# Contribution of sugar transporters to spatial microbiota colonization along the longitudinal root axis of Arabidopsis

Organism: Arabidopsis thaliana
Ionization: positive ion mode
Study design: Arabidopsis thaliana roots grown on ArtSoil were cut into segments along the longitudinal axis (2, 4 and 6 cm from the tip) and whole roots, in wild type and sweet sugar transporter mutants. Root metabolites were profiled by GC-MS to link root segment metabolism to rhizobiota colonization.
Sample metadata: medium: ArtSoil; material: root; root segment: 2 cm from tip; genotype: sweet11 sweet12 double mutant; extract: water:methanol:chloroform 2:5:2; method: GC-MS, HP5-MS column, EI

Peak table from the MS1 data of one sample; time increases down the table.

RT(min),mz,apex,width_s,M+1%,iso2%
11.28,198.1,1.6e3,2,-,-
11.29,173.1,2.2e3,2,-,-
11.29,297.1,2.1e3,2,-,-
11.29,248.1,1.9e3,2,-,-
11.29,224.0,1.3e3,2,-,-
11.31,355.0,1.2e3,2,33,27
11.32,68.0,1.7e3,2,-,-
11.33,246.1,8.3e3,2,-,-
11.33,216.0,7.5e3,2,-,-
11.33,100.0,6.5e3,2,-,-
11.33,143.0,6.4e3,2,-,-
11.33,144.2,2.8e3,2,-,-
11.33,221.0,1.2e3,2,-,-
11.33,142.1,6.2e3,2,-,-
11.33,172.1,5.7e3,2,-,-
11.33,247.1,2.6e3,2,-,-
11.33,214.1,2.0e3,2,-,-
11.34,71.1,3.2e3,5,-,-
11.36,299.0,2.5e3,2,29,-
11.36,343.0,1.1e3,2,-,-
11.37,211.0,1.3e3,3,-,-
11.38,144.0,4.5e3,2,-,-
11.38,361.0,1.3e3,2,-,-
11.38,381.1,1.2e3,2,40,-
11.38,132.0,6.0e3,2,-,-
11.38,95.1,3.3e3,2,-,-
11.38,201.1,2.8e3,2,-,-
11.38,252.0,2.3e3,2,-,-
11.38,185.0,2.0e3,2,-,-
11.38,145.0,1.8e3,2,-,-
11.39,139.1,9.3e3,2,15,26
11.39,143.1,9.3e3,2,-,-
11.39,109.1,7.8e3,2,-,-
11.39,216.1,7.7e3,2,-,-
11.39,215.1,4.3e3,2,-,-
11.39,129.0,3.4e3,2,-,-
11.39,158.1,3.1e3,2,-,-
11.39,87.0,2.9e3,3,-,-
11.39,228.1,1.8e3,2,-,-
11.39,218.0,1.5e3,2,-,-
11.39,121.0,1.4e3,3,-,-
11.39,89.0,1.2e3,3,-,-
11.39,82.1,1.1e3,3,-,-
11.39,96.1,3.3e3,2,-,-
11.39,116.0,3.1e3,2,-,-
11.39,125.0,1.1e3,2,-,-
11.39,217.1,4.1e3,2,-,-
11.39,257.1,1.6e3,3,-,-
11.40,172.1,2.3e3,2,-,-
11.40,329.0,1.7e3,2,30,-
11.40,171.0,5.6e3,2,-,-
11.40,199.0,2.0e3,2,-,-
11.40,206.0,1.2e3,2,-,-
11.43,66.0,7.9e3,227,-,-
11.45,151.0,1.7e3,3,-,-
11.45,163.0,1.1e3,2,-,-
11.45,177.0,1.1e3,2,-,-
11.46,107.0,5.8e3,74,-,-
11.46,247.1,3.4e3,2,24,17
11.46,128.0,2.1e3,4,-,-
11.46,205.0,1.9e3,3,-,-
11.46,235.1,1.7e3,2,18,-
11.46,189.0,1.1e3,3,-,-
11.46,175.0,2.7e3,2,-,-
11.46,91.0,2.7e3,4,-,-
11.46,221.0,2.5e3,2,23,18
11.46,81.0,1.7e3,4,-,-
11.46,179.0,1.6e3,2,-,-
11.46,88.0,1.2e3,6,-,-
11.46,233.0,1.2e3,2,-,-
11.46,207.1,5.8e3,2,19,-
11.46,191.0,3.1e3,2,-,-
11.47,145.0,1.1e3,2,-,-
11.47,120.0,2.6e3,2,-,-
11.47,243.1,2.4e3,2,27,-
11.51,342.1,9.6e3,1,35,16
11.51,327.0,1.7e3,2,27,25
11.51,211.0,1.6e3,2,-,-
11.52,142.0,1.3e3,2,-,-
11.52,232.0,1.7e3,5,-,-
11.53,102.0,1.8e3,3,-,-
11.53,206.0,1.2e3,2,-,-
11.53,220.0,4.1e3,2,-,-
11.53,205.1,3.9e3,2,-,-
11.53,221.0,1.6e3,3,-,-
11.53,292.1,7.9e3,2,28,14
11.53,217.1,3.9e3,2,-,-
11.54,201.0,1.4e3,2,-,-
11.54,319.1,1.2e3,2,-,-
11.54,83.1,4.2e3,2,-,-
11.54,231.1,2.5e3,2,-,-
11.54,160.0,1.5e3,2,-,-
11.54,317.1,1.4e3,2,-,-
11.56,191.0,3.9e3,2,-,-
11.57,186.0,1.2e3,2,-,-
11.60,220.1,4.3e3,2,-,-
11.60,218.1,4.2e3,1,-,-
11.60,243.2,3.4e3,2,23,-
11.62,341.0,2.9e3,2,-,-
11.62,207.0,5.7e3,2,21,17
11.62,222.0,4.2e3,1,-,-
11.62,295.0,4.0e3,2,29,27
11.62,355.0,2.8e3,2,37,27
11.62,281.0,2.3e3,2,30,19
11.62,223.0,2.2e3,2,22,-
11.63,266.9,1.5e3,3,-,-
11.64,219.1,3.4e3,2,-,-
11.65,83.1,3.5e3,2,-,-
11.65,215.1,1.9e3,2,-,-
11.66,125.0,1.2e3,2,-,-
11.66,159.0,2.1e3,2,-,-
11.69,362.1,1.6e3,1,-,-
11.69,221.0,1.4e3,3,-,-
11.69,220.1,3.3e3,2,-,-
11.69,205.0,2.7e3,2,-,-
11.69,206.0,1.1e3,2,-,-
11.69,292.1,5.7e3,2,29,14
11.70,204.0,3.3e3,2,-,-
11.70,116.0,1.9e3,2,-,-
11.72,144.0,1.2e3,2,-,-
11.73,383.2,4.4e3,2,34,-
11.73,83.0,2.4e3,2,-,-
11.73,317.1,1.2e3,2,-,-
11.73,169.1,4.7e3,2,-,-
11.73,363.0,1.8e3,2,-,-
11.74,201.0,1.8e3,2,-,-
11.74,153.0,1.1e3,2,-,-
11.76,186.0,1.4e3,3,-,-
11.76,257.1,1.9e3,2,-,-
11.76,198.0,1.6e3,2,-,-
11.76,247.0,1.3e3,3,-,-
11.76,129.0,2.9e3,3,-,-
11.77,221.0,1.4e3,3,-,-
11.78,110.0,5.9e3,3,-,-
11.78,224.0,3.8e3,2,-,-
11.79,184.0,7.9e3,41,21,-
11.79,70.0,5.1e3,3,-,-
11.79,82.0,1.4e3,2,-,-
11.79,259.0,1.4e3,2,-,-
11.79,299.0,2.1e3,2,26,-
11.79,279.0,1.2e3,2,-,-
11.79,437.1,1.2e3,2,34,-
11.80,144.0,2.2e3,2,-,-
11.80,84.0,6.9e3,2,-,-
11.80,105.0,5.5e3,2,-,-
11.80,116.0,2.2e3,3,-,-
11.80,205.0,1.6e3,3,-,-
11.80,92.0,1.1e3,3,-,-
11.80,250.1,7.2e3,2,24,9
11.80,91.0,6.5e3,2,-,-
11.80,132.1,5.8e3,3,-,-
11.80,102.0,3.2e3,2,-,-
11.80,118.0,3.0e3,3,-,-
11.80,159.0,1.8e3,2,-,-
11.80,114.0,1.7e3,2,-,-
11.80,158.0,1.1e3,2,-,-
11.81,104.0,3.5e3,2,-,-
11.81,106.0,2.2e3,75,-,-
11.81,65.1,1.4e3,3,-,-
11.81,187.0,1.2e3,2,-,-
11.81,83.0,1.9e3,3,-,-
11.82,245.0,1.2e3,1,-,-
11.82,204.0,1.1e3,2,-,-
11.82,153.0,2.5e3,2,-,-
11.82,243.0,1.4e3,4,-,-
11.82,227.0,1.1e3,2,-,-
11.83,272.0,1.1e3,2,-,-
11.88,99.0,1.3e3,3,-,-
11.88,85.0,3.1e3,3,-,-
11.92,144.0,1.3e3,2,-,-
11.92,114.0,1.3e3,2,-,-
11.92,215.0,1.2e3,3,-,-
11.92,116.0,7.1e3,2,-,-
11.92,244.0,1.8e3,2,-,-
11.92,66.9,1.6e3,6,-,-
11.92,145.0,1.4e3,2,-,-
11.92,141.9,1.2e3,2,-,-
11.93,143.0,2.9e3,2,-,-
11.93,261.0,1.9e3,2,26,-
11.93,231.0,1.7e3,2,-,-
11.93,186.0,1.3e3,3,-,-
11.93,117.0,7.3e3,3,-,-
11.93,128.0,2.3e3,3,-,-
11.93,141.0,2.0e3,2,-,-
11.93,191.0,2.0e3,3,-,-
11.93,205.1,6.9e3,2,21,-
11.93,306.1,6.8e3,2,31,17
11.93,71.1,3.7e3,6,-,-
11.94,234.0,3.7e3,2,24,15
11.94,221.0,1.2e3,6,-,-
11.95,218.0,2.2e3,3,-,-
11.95,217.1,4.0e3,2,-,-
11.95,373.0,2.0e3,2,28,-
11.95,299.0,1.7e3,2,-,-
11.97,155.0,2.0e3,3,-,-
11.98,225.0,1.3e3,3,-,-
11.99,129.0,2.7e3,7,-,-
11.99,363.1,1.6e3,2,-,-
11.99,301.1,1.6e3,1,30,-
11.99,383.1,1.1e3,2,-,-
11.99,211.0,8.0e3,4,20,12
11.99,227.0,4.5e3,2,24,17
11.99,344.1,2.5e3,1,34,18
11.99,243.0,1.3e3,5,-,-
11.99,252.9,1.2e3,7,-,-
11.99,113.0,1.8e3,7,-,-
11.99,283.0,3.3e3,4,26,19
12.02,204.0,1.1e3,3,-,-
12.02,157.0,1.8e3,4,-,-
12.02,156.1,2.9e3,2,-,-
12.04,327.0,3.0e3,2,-,-
12.04,327.1,3.4e3,2,-,-
12.04,179.0,1.5e3,2,-,-
12.04,328.0,1.3e3,1,-,-
12.04,254.0,1.7e3,1,-,-
12.04,192.9,1.2e3,1,-,-
12.07,295.1,2.2e3,2,-,-
12.07,310.1,2.1e3,2,-,-
12.07,244.0,2.2e3,3,-,-
12.09,292.0,1.5e3,2,-,-
12.12,216.0,1.5e3,2,-,-
12.13,453.1,1.4e3,2,35,-
12.13,186.0,1.3e3,5,-,-
12.13,159.0,2.0e3,2,-,-
12.13,142.1,5.3e3,2,-,-
12.17,228.0,1.3e3,2,-,-
12.17,144.0,1.1e3,2,-,-
12.17,116.0,2.2e3,2,-,-
12.17,98.0,1.5e3,2,-,-
12.18,140.0,4.8e3,2,-,-
12.18,115.0,4.2e3,2,-,-
12.18,274.1,4.0e3,2,-,-
12.18,132.0,3.9e3,2,-,-
12.18,219.1,3.7e3,2,-,-
12.18,101.0,3.3e3,3,-,-
12.18,113.0,3.2e3,2,-,-
12.18,202.0,2.6e3,1,-,-
12.18,203.0,2.5e3,2,-,-
12.18,172.0,2.2e3,2,-,-
12.18,216.0,1.7e3,2,-,-
12.18,112.0,1.6e3,2,-,-
12.18,66.9,1.5e3,10,-,-
12.18,99.0,1.4e3,3,-,-
12.18,275.1,1.3e3,1,-,-
12.18,141.0,1.2e3,2,-,-
12.18,151.0,1.1e3,3,-,-
12.18,204.1,8.5e3,2,25,13
12.18,258.1,7.8e3,2,25,12
12.18,320.1,4.2e3,2,36,18
12.18,221.0,4.1e3,2,21,-
12.18,174.0,3.5e3,2,-,-
12.18,114.0,3.4e3,2,-,-
12.18,85.0,2.7e3,3,-,-
12.18,214.0,2.1e3,2,-,-
12.18,159.0,1.9e3,2,-,-
12.18,220.0,1.6e3,2,-,-
12.18,190.0,1.5e3,2,-,-
12.18,102.0,1.9e3,2,-,-
12.18,244.1,1.9e3,2,-,-
12.18,155.0,1.6e3,3,-,-
12.18,189.0,1.4e3,2,-,-
12.18,154.0,1.3e3,2,-,-
12.18,215.0,1.1e3,2,-,-
12.19,217.1,6.5e3,2,-,-
12.21,66.9,1.7e3,2,-,-
12.23,267.0,6.9e3,2,28,13
12.23,223.1,4.7e3,2,27,18
12.23,193.0,4.2e3,2,20,13
12.23,282.0,2.2e3,2,-,-
12.23,262.1,8.2e3,2,28,14
12.25,129.0,3.1e3,2,-,-
12.27,80.0,4.2e3,3,-,-
12.27,67.0,3.8e3,3,-,-
12.27,109.1,2.7e3,2,-,-
12.27,153.0,1.2e3,2,-,-
12.27,110.1,9.8e3,2,-,-
12.27,192.1,8.5e3,2,21,-
12.27,83.1,6.5e3,2,-,-
12.27,136.1,4.7e3,2,-,-
12.27,170.1,3.8e3,2,-,-
12.27,95.1,3.6e3,2,-,-
12.27,62.0,2.6e3,2,-,-
12.27,63.0,2.0e3,3,-,-
12.28,108.1,6.1e3,2,-,-
12.28,97.0,5.0e3,2,-,-
12.28,81.0,4.4e3,2,-,-
12.28,94.0,4.0e3,2,-,-
12.28,122.1,3.5e3,2,-,-
12.28,93.0,3.3e3,2,-,-
12.28,68.0,1.8e3,3,-,-
12.28,145.0,1.4e3,3,-,-
12.28,82.1,5.7e3,2,-,-
12.28,121.0,1.5e3,2,-,-
12.28,111.0,1.3e3,3,-,-
12.32,180.0,1.5e3,1,-,-
12.32,206.0,1.1e3,2,-,-
12.33,214.1,2.0e3,1,-,-
12.33,420.2,1.6e3,2,-,-
12.33,301.1,1.1e3,1,-,-
12.33,231.1,7.1e3,1,26,14
12.33,217.1,5.6e3,2,-,-
12.33,218.0,5.5e3,2,25,22
12.33,204.0,4.1e3,2,24,-
12.33,213.1,3.4e3,2,-,-
12.33,172.0,3.4e3,2,-,-
12.33,114.0,3.1e3,2,-,-
12.33,202.0,2.4e3,1,-,-
12.33,304.1,2.3e3,1,-,-
12.33,330.1,1.4e3,1,-,-
12.33,200.0,1.3e3,2,-,-
12.33,203.0,1.3e3,2,-,-
12.34,303.2,6.4e3,2,-,-
12.34,100.0,4.2e3,2,-,-
12.34,141.0,3.1e3,2,-,-
12.34,215.1,1.9e3,2,-,-
12.34,305.1,1.4e3,2,-,-
12.34,243.0,1.4e3,2,-,-
12.34,173.0,1.1e3,3,-,-
12.34,102.0,1.9e3,4,-,-
12.34,201.0,1.2e3,2,-,-
12.35,86.0,2.2e3,3,-,-
12.35,197.1,2.7e3,2,-,-
12.35,175.1,3.3e3,3,-,-
12.35,176.0,1.6e3,3,-,-
12.35,221.0,1.5e3,4,-,-
12.36,89.0,2.0e3,3,-,-
12.36,286.1,1.3e3,2,-,-
12.36,355.0,1.1e3,2,-,-
12.37,397.2,7.3e3,2,29,13
12.37,377.1,6.3e3,2,23,7
12.37,84.0,2.2e3,3,-,-
12.37,281.0,1.2e3,5,-,-
12.38,117.0,9.7e3,2,-,-
12.38,129.0,4.1e3,3,-,-
12.38,257.1,9.8e3,2,21,11
12.39,132.0,4.7e3,3,-,-
12.39,145.0,2.0e3,2,-,-
12.41,211.0,2.8e3,3,18,-
12.41,283.0,1.9e3,2,23,-
12.44,215.1,2.0e3,1,-,-
12.44,214.2,7.1e3,2,-,-
12.44,116.0,2.2e3,2,-,-
12.44,323.1,1.7e3,2,28,-
12.44,457.1,1.2e3,2,43,-
12.46,591.2,1.3e3,2,-,-
12.47,341.0,1.8e3,4,-,-
12.47,326.1,3.2e3,2,-,-
12.47,271.0,2.2e3,2,26,13
12.49,327.9,1.3e3,3,-,-
12.49,339.0,1.1e3,2,-,-
12.49,399.0,1.3e3,2,39,-
12.50,401.0,9.6e3,2,42,29
12.50,207.0,3.6e3,4,-,-
12.50,327.0,3.0e3,3,-,-
12.50,384.9,1.6e3,2,-,-
12.50,192.9,1.3e3,3,-,-
12.50,232.0,1.1e3,2,-,-
12.50,245.1,6.2e3,2,26,20
12.50,267.0,4.0e3,2,31,21
12.50,415.1,4.0e3,2,43,-
12.50,416.9,1.4e3,2,-,-
12.50,324.9,1.2e3,3,-,-
12.50,231.1,2.6e3,2,-,-
12.50,207.9,1.2e3,4,-,-
12.54,335.1,1.7e3,2,30,-
12.54,306.0,1.3e3,2,-,-
12.54,204.0,2.2e3,2,-,-
12.54,189.0,1.6e3,5,-,-
12.54,190.0,1.2e3,2,-,-
12.55,243.1,2.7e3,3,-,-
12.55,205.1,2.2e3,3,-,-
12.55,244.0,1.3e3,2,-,-
12.55,233.0,1.2e3,3,-,-
12.55,217.1,3.9e3,3,-,-
12.55,191.0,2.0e3,5,-,-
12.62,307.1,2.1e3,3,31,-
12.63,275.1,2.0e3,2,23,-
12.64,245.1,3.3e3,3,-,-
12.66,205.0,1.6e3,4,-,-
12.66,102.0,2.1e3,2,-,-
12.66,169.0,1.7e3,2,-,-
12.67,213.1,5.9e3,2,-,-
12.67,189.1,5.9e3,2,-,-
12.67,190.1,4.5e3,2,-,-
12.67,118.0,4.2e3,2,-,-
12.67,204.1,3.6e3,2,-,-
12.67,114.0,3.6e3,2,-,-
12.67,203.0,3.1e3,2,-,-
12.67,101.0,2.8e3,2,-,-
12.67,129.0,2.6e3,4,-,-
12.67,259.1,2.5e3,2,-,-
12.67,191.0,2.3e3,3,-,-
12.67,244.0,2.0e3,2,-,-
12.67,246.0,1.9e3,3,-,-
12.67,84.0,1.8e3,3,-,-
12.67,335.1,1.3e3,2,-,-
12.67,125.0,1.3e3,2,-,-
12.67,90.0,1.2e3,2,-,-
12.67,133.0,9.2e3,2,-,-
12.67,258.1,7.8e3,2,-,-
